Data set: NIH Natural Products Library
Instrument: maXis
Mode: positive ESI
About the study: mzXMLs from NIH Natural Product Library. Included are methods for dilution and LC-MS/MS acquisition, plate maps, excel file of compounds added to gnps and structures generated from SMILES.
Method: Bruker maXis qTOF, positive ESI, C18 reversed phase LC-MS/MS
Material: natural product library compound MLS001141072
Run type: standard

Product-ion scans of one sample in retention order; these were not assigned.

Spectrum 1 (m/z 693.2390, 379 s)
strong (>30%): 211.9618 253.0628 260.9405 282.9496 297.2577 301.1352 303.8342 315.8257 365.1303 371.1590 388.9023 419.1950 422.1746 455.1293 507.7284 526.2823 619.7581 639.6153

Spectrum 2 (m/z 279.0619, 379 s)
strong (>30%): 149.0225
medium (5-30%): 111.1073 121.0294 122.9478 149.9463 150.0279 171.0343 202.8784 203.0202 222.1182 233.1410 237.1145
weak (<5%): 133.0611

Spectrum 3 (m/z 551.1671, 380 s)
strong (>30%): 111.0429 127.0396 156.0766 171.0569 186.0883 188.0730 199.0936 200.0937 201.0801 216.0965 227.1266 230.1028 271.1522 287.1525 303.1459 335.0144 425.2112 465.2481

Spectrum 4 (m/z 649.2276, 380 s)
strong (>30%): 134.0893 194.9627 222.9080 242.9269 265.0105 270.7863 319.1664 371.8623 419.1783 430.9508 442.2792 464.3815 477.1203 561.3812 591.3045 607.7075 647.3906 649.2302

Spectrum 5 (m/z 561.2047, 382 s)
strong (>30%): 119.0853 129.9861 137.0156 160.9016 204.2181 226.9429 284.2626 300.9709 321.0599 357.1824 371.1518 393.1992 421.0413 491.9529 516.1434 542.9578 550.1794 559.3373

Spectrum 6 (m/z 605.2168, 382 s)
strong (>30%): 131.1004 151.1523 189.0192 310.2328 311.0466 315.1898 326.9136 330.9131 372.1529 404.1672 422.8810 458.9020 493.7601 524.8799 532.4077 543.4588 561.8181 592.4406

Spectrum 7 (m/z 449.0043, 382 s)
strong (>30%): 227.0686
medium (5-30%): 147.0476 171.0794 189.0511 199.0379 199.0798 203.0877 213.0535 215.0673 218.0694 226.7960 228.0704 241.0870 245.0763 328.1262 349.0977 350.1101 375.2347

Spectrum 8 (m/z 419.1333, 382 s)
strong (>30%): 146.9800 155.0646 256.8788 274.0738 283.2133 290.2027 292.1280 293.1386 342.1032 353.1016 381.2733
medium (5-30%): 275.9717 311.2888 333.1720 338.0402 354.8316 375.2733 417.2720

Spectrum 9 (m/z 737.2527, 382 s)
strong (>30%): 241.0962 327.1173 449.1593
medium (5-30%): 158.9630 227.0670 228.0687 264.9124 296.8829 320.6570 350.1122 360.8367 387.1508 389.1798 421.8298 585.1288 617.1279 640.1621 695.2576

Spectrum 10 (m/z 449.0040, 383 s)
strong (>30%): 227.0684
medium (5-30%): 168.0596 171.0798 175.0358 181.0602 185.0615 187.0703 199.0385 199.0746 201.0534 213.0509 214.0624 215.0678 228.0710 229.0857 241.0824 245.0788 327.1166

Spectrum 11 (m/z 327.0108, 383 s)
strong (>30%): 105.0717 108.9339 115.0415 123.9140 160.0447 171.0488 171.0782 171.0983 175.0329 178.0890 187.0460 199.0352 199.0770 201.0513 215.0629 227.0711 228.0818 250.0949

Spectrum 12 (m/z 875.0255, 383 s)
strong (>30%): 449.1564 450.1590
medium (5-30%): 227.0683 327.1207 349.1030
weak (<5%): 130.1747 213.0627 215.0761 228.0705 245.0778 251.0675 253.0728 283.1254 328.1259 371.1560 451.1571 467.1612 468.1717

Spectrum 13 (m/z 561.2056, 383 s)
strong (>30%): 135.0033 155.0286 230.0874 258.0193 259.0787 324.7155 339.2090 371.1712 372.1458 392.2727 394.2166 423.2461 483.3305 499.2557 514.1837 514.3777 541.1515 558.4228

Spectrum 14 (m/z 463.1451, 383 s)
strong (>30%): 123.0779 127.0330 157.8190 164.8210 185.0022 188.0658 197.0747 241.9968 310.7242 325.1316 337.1573 357.1341 401.1548 418.1554 418.2613 419.1695 437.1905 438.2152

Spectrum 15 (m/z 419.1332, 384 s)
strong (>30%): 139.0056 141.0475 152.0764 155.0633 236.9794 282.1997 293.1396 293.1442 294.1462 296.3452 337.2544 342.9952 361.1549 367.3046 404.0999

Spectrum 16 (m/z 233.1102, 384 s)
strong (>30%): 119.0855 159.0717 201.1300 217.1548 218.1638
medium (5-30%): 105.0697 107.0827 117.0634 129.0689 130.0658 140.1790 159.1194 161.0964 169.0486 175.1135 189.1756 202.1276 216.1283

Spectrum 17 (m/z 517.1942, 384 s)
strong (>30%): 205.0843 216.1313 225.9313 227.0793 269.1413 301.1342 314.9702 346.2323 349.1047 389.2399 414.8050 444.3326 450.1369 455.3246 479.2485 487.3915 497.8832 499.8125

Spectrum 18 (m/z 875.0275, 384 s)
strong (>30%): 449.1548
medium (5-30%): 96.1248 201.0529 213.0207 215.0766 216.9135 227.0699 228.0784 245.0814 249.0639 327.1168 349.1012 372.1592 449.2042 450.1577 451.1531 467.1675 498.1008

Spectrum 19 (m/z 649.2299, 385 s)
strong (>30%): 135.0220 148.0465 333.2139 347.1736 356.8375 371.1524 372.1655 375.2551 437.1083 450.7156 471.7965 481.7747 525.5703 550.3304 555.4222 587.9552 642.4473 647.6235

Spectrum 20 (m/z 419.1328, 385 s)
strong (>30%): 133.0680 199.0890 274.1141 291.1368 293.1439 311.9187 318.8358 333.1699 361.2084 377.1776 416.2453
medium (5-30%): 157.1574 229.0804

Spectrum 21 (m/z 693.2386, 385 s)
strong (>30%): 150.9766 166.0911 177.1026 220.9303 309.2879 311.2968 350.2846 371.1556 372.1578 387.8667 443.0874 450.1651 481.2637 544.0731 555.6802 611.0386 630.3319
medium (5-30%): 283.1237

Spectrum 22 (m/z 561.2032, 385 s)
strong (>30%): 111.0444 128.9538 140.1438 143.9487 245.7767 251.1729 272.2062 285.1467 290.8889 293.9862 331.2219 353.0391 372.1617 374.8388 388.2627 393.3186 481.8315 501.3398

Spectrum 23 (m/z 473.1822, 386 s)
strong (>30%): 154.9318 166.9871 171.0651 226.9911 278.9756 299.3505 305.1561 310.8819 314.9695 331.0908 345.3507 362.7563 364.1641 395.6501 405.1605 433.2957 445.3769 448.2840

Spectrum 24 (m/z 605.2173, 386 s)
strong (>30%): 218.9227 226.9491 237.1416 332.2361 340.3094 372.1378 375.9602 385.3339 394.7479 404.1115 417.2195 456.2244 494.1320 506.7814 533.2811 537.3242 546.6934 592.9207

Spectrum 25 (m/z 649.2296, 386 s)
strong (>30%): 140.9623 171.0587 181.0895 192.9333 199.0937 200.1712 226.1582 226.9431 234.0743 336.8448 339.2454 375.2379 377.0183 380.2250 454.9924 495.0394 500.0784 613.7018

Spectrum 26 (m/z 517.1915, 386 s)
strong (>30%): 107.9845 133.0998 209.1052 283.2637 302.1476 346.1241 371.1534 411.2647 450.2879 451.1795 476.1545
medium (5-30%): 458.4420

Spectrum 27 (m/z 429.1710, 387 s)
strong (>30%): 138.0523 173.1204 175.1848 181.1274 201.0540 209.1143 242.8214 252.1011 261.1284 262.1314 311.2993 315.1186 324.3251 354.1356 367.1678 371.1715 374.2803 423.2426

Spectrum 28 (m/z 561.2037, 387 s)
strong (>30%): 293.1717
medium (5-30%): 260.7122 293.2449 294.1745 310.3214 312.8192 322.0709 339.1362 371.1661 446.1973 504.3257
weak (<5%): 194.0661 233.2017 261.1398 294.1387 420.0099 476.8029 506.8049

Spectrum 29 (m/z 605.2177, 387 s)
strong (>30%): 145.1427 153.9848 161.0941 200.9677 264.8776 264.9554 279.0527 337.1147 365.2444 371.1410 372.1501 383.9061 449.2421 501.7499 522.7815 541.5134 593.7947 599.1807

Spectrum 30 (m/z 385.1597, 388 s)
strong (>30%): 147.1253 217.0982 256.2325 272.3146 283.2610 286.1795 363.1553 364.3738 372.9453

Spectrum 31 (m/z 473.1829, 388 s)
strong (>30%): 135.9441 143.1712 151.0720 154.9966 171.1124 207.0700 294.2046 311.2898 369.1422 452.1746 465.2181 471.2346 471.2856
medium (5-30%): 246.2013 345.6696 385.3973

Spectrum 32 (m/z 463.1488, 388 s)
strong (>30%): 136.9251 158.9642 166.0834 215.1232 232.0694 242.9517 244.0169 252.1391 266.9808 274.1174 293.1882 312.3266 355.0914 365.1379 373.1260 381.1462 384.1089 397.1805

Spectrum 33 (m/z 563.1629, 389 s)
strong (>30%): 293.1718 561.3978
medium (5-30%): 294.1743
weak (<5%): 97.0659 183.0265 184.8485 224.9216 235.1240 268.3326 292.8105 339.1991 340.2079 436.9759 456.0392 473.8098 492.2245 560.3028 561.2643

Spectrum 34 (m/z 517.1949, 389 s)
strong (>30%): 132.9879 148.9272 210.8682 218.1645 231.0219 237.1027 247.0894 250.1776 271.1537 283.1410 294.1608 324.9497 371.2260 380.7468 385.1813 417.2375 469.1639 481.9590

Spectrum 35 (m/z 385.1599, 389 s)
strong (>30%): 109.0860 156.1313 184.8945 203.0659 212.0665 230.1273 235.9151 287.0932 332.3246 336.8937 337.1129 383.4085

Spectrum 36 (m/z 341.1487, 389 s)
strong (>30%): 133.0728 225.1426
medium (5-30%): 120.0849

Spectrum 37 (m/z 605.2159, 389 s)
strong (>30%): 121.0027 132.9856 136.1184 158.9568 221.0165 259.9323 300.9073 334.1412 337.0983 338.1003 339.1111 371.1541 375.2519 513.1658 524.7684 548.5446 557.6582 588.4100

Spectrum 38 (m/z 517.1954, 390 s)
strong (>30%): 158.1170 167.1059 188.0087 231.0313 243.0696 254.0204 255.0328 257.0902 303.1546 324.1818 330.0457 360.9588 364.4498 399.1425 421.1189 456.8676 474.1902 514.7261

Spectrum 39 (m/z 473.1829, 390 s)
strong (>30%): 138.1178 142.9998 146.9105 168.9221 172.1214 225.0750 236.8418 257.1445 266.0970 333.2353 356.2851 357.1948 374.2495 374.8774 405.1654 432.8411 454.0430 471.3124

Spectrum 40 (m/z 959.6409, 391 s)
strong (>30%): 135.0012 146.0313 205.9803 279.7680 334.9379 363.2008 371.1593 597.7492 655.3250 757.1737
medium (5-30%): 243.9361 306.8460 333.9078 396.8871 431.8520 537.1317 699.5961 716.0481

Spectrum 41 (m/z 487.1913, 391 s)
strong (>30%): 142.9332 205.0159 219.9610 250.1771 329.8649 371.1564 384.1629 401.1611 402.1064 419.1762 445.2939
medium (5-30%): 175.0374 323.1004 365.1539 365.9484 375.1819 383.1305 415.1409

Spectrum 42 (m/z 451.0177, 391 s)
strong (>30%): 227.0665 245.0799 246.0808
medium (5-30%): 143.0815 153.0208 172.0836 175.0378 176.0501 201.0570 203.0336 215.0680 217.0836 228.0773 245.9736 251.0765 261.0050 366.1734 449.3101

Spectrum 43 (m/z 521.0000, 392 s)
strong (>30%): 104.9170 142.0519 188.0225 188.0635 200.2563 216.0352 231.0240 238.9889 244.7795 251.0848 254.0170 255.0231 299.1001 371.1797 404.2649 421.1262 452.1750 518.3726

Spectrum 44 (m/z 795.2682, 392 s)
strong (>30%): 107.9704 117.1089 259.0088 371.1621 423.3372 449.1413 451.8238 460.5383 468.1510 561.4241 567.1165 664.8572 672.9084 704.5223 707.1927 713.9678 733.0099 779.2731

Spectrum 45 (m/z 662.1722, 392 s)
strong (>30%): 129.9866 190.0393 236.1289 264.9329 319.2094 323.1580 327.0769 336.1732 338.1000 349.1683 350.4339 352.2732 358.1512 366.1506 373.1533 424.0049 475.3356 650.7835

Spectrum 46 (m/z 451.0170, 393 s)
strong (>30%): 160.0473 227.0743 245.0815
medium (5-30%): 97.9876 128.0649 153.9034 165.0463 175.0370 199.0781 201.0203 213.9747 215.0710 228.0832 288.1932 345.7586 402.1624 449.2170 449.2947

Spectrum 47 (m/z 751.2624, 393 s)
strong (>30%): 199.9124 304.8656 323.1614 327.8691 383.2437 401.1931 485.8858 498.9765 524.1707 537.4086 609.0135 666.9781 687.1859 695.3492 709.3839 710.3787 711.3427 749.1937

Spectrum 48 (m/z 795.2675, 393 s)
strong (>30%): 175.0295 226.9467 285.1838 297.0966 371.1604 372.1451 439.1462 439.7298 449.1495 488.1830 522.8318 551.1434 562.8018 632.0624 677.6296 700.9711 755.0724 780.5289

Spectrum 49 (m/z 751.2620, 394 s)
strong (>30%): 281.1078 313.9818 323.2505 371.1485 391.1426 447.2067 529.8267 567.1726 568.8566 679.4695 693.3463 708.9235 709.3804 710.3854 710.5460 711.3839 712.3178 740.5236

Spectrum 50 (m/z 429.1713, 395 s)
strong (>30%): 121.0725 132.0756 133.9787 158.9589 162.9510 177.0178 186.8968 254.1403 295.1885 311.3002 332.0771 340.3467 340.8132 347.1772 371.1675 387.2083 419.1739
medium (5-30%): 165.0717

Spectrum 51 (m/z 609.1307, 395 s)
strong (>30%): 148.1094 168.9944 170.0855 217.0160 219.0556 254.8960 275.9955 329.2433 333.1625 360.9662 371.1523 372.1505 385.1705 461.1956 491.3098 512.8491 584.0956 606.4198

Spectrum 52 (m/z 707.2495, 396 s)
strong (>30%): 217.8939 226.9487 228.9541 235.1024 287.9738 298.2333 310.2164 341.2878 349.1719 350.1806 413.8169 419.2152 441.2923 582.8223 601.1657 653.2330 701.9993 704.4958

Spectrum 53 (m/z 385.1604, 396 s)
strong (>30%): 102.0923 125.1024 137.0674 153.0537 161.9897 249.0076 263.0443 281.1315 309.1902
medium (5-30%): 133.0681 248.8145

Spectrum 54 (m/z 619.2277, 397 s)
strong (>30%): 133.0845 155.0608 220.0846 242.8396 315.9277 339.2859 349.1488 365.7270 377.1693 403.3799 437.2300 438.4610 523.9508 527.4647 557.9665 582.3789 588.1473 598.8241

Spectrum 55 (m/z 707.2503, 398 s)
strong (>30%): 205.1181 206.0970 226.8772 274.9612 277.0974 289.0921 343.2274 371.1442 404.3278 419.2223 438.9612 504.1282 515.3305 517.2842 538.7418 566.3095 640.3493 661.4982

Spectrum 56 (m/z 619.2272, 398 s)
strong (>30%): 164.0985 185.0833 237.1078 243.1186 307.1870 322.0308 333.0570 366.2331 369.1566 437.2314 438.2381 458.8084 517.7954 540.3085 580.9048 582.9501 611.2388 615.1422

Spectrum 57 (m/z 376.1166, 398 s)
strong (>30%): 95.0951 96.0895 112.1416 119.0854 137.1112 155.0730 204.0959 221.0126 259.0143 264.1260 316.2141 317.1385
medium (5-30%): 164.1852

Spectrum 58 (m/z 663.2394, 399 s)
strong (>30%): 158.9639 159.1142 204.0988 252.1574 264.1292 284.7361 308.9442 343.9059 363.0027 376.2468 395.1790 405.2445 457.8966 481.2668 482.2631 482.8094 629.3813 654.2334

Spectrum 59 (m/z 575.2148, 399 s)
strong (>30%): 158.9109 233.0978 262.8240 309.2031 337.2723 353.1691 371.1562 393.2089 394.2102 410.1030 412.3794 431.8178 436.5040 476.3108 494.3797 516.9624 518.4116 569.2944

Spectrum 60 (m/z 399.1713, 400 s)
strong (>30%): 104.0623 159.1170 165.0512 267.0717 270.9138 273.0408 283.2709 293.1743 293.9587 310.3071 311.2966 320.0557 357.1344 399.1740
medium (5-30%): 199.8957 395.1718

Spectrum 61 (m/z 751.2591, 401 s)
strong (>30%): 332.0844 709.3745 710.3829
medium (5-30%): 243.7712 255.9361 293.1335 319.2302 355.2862 380.9789 425.2306 432.2447 489.8329 623.7478 631.2863 655.2990 693.3596 710.9916 713.3648

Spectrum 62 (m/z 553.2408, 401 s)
strong (>30%): 105.0718 107.0477 133.0862 166.9437 212.9102 216.1338 227.1984 262.1538 288.9097 306.1559 385.1900 409.1209 431.1282 467.1775 470.3577 490.3132 496.1923 529.3549

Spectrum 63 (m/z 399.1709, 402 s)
strong (>30%): 127.0823 128.9853 138.0569 149.0166 188.8610 221.9193 222.0646 238.2189 272.3242 283.2625 311.2825 312.8506 315.1572 329.2431 334.2167 338.2312 356.1983 397.4500

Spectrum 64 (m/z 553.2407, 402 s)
strong (>30%): 105.0738 107.9681 117.9523 153.0651 165.0895 179.0732 235.1233 251.0921 278.1455 293.1848 294.2078 324.1886 360.8034 365.2440 421.2668 529.3546 550.6322 551.2548

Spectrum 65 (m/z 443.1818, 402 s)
strong (>30%): 106.0636 133.0655 142.0824 147.0069 160.8767 174.9661 176.0234 191.1298 199.1815 209.1457 221.7711 269.0692 316.2004 365.3201 387.2630 405.1810 428.2689 441.2330

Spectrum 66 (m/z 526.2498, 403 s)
strong (>30%): 133.0827 135.1073 149.0918 159.1168 176.9645 177.1049 201.1693 242.8457 249.2771 267.1624 283.1667 371.1748 387.1255 447.7912 454.7209 455.1539 477.2758 524.3380

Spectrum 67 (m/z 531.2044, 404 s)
strong (>30%): 151.0741 169.0174 196.9963 260.1592 273.1851 301.7037 351.3612 355.2370 364.8672 402.6885 404.4358 417.1302 452.6690 453.4273 516.2661 529.1297 529.3653 529.6838

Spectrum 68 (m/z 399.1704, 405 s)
strong (>30%): 109.0565 200.9182 217.1095 226.8502 283.2705 297.2022 307.2814 310.2997 332.2870 335.3968 381.0794

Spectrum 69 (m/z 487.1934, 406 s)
strong (>30%): 213.0585 222.9109 260.1470 267.1955 283.1037 284.2468 305.1679 328.1285 355.9846 366.1465 414.4160 419.1783 433.1766 446.9545 456.2596 467.4747 479.2530 485.3155

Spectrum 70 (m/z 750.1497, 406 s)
strong (>30%): 388.2440 709.3762
medium (5-30%): 184.8861 195.1156 240.9240 277.1265 354.1207 385.1764 386.1771 389.2455 402.8412 546.4108 693.3262 694.3499 695.3730 710.3844 711.3864 712.3796

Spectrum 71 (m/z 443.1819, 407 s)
strong (>30%): 135.1236 158.9613 165.1304 186.1546 195.9168 215.9674 311.2881 311.8163 336.7246 340.2331 345.1402 364.7382 385.1741 399.3328 405.2009 417.3662 420.3235 438.4319

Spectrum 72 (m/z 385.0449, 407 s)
strong (>30%): 107.0889 118.9053 120.0431 148.1124 149.1016 161.9919 176.1008 212.1325 213.1396 216.0976 242.7373 248.0339 250.0320 275.7804 276.1236 278.9094 324.2422 328.2194

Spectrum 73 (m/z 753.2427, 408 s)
strong (>30%): 128.9627 173.1280 194.1226 386.1795 388.2388 413.8524 450.8037 695.3408 709.3729 710.3794 711.3712
medium (5-30%): 134.0914 183.0717 299.1648 389.2393 440.1757 441.3038 694.3510

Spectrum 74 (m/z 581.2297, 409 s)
strong (>30%): 302.2080
medium (5-30%): 134.1561 165.9217 190.0913 200.8677 211.8776 226.9503 243.9390 252.8410 262.2247 287.3522 303.2088 304.2013 307.1876 329.0414 357.2284 371.2520 578.3758
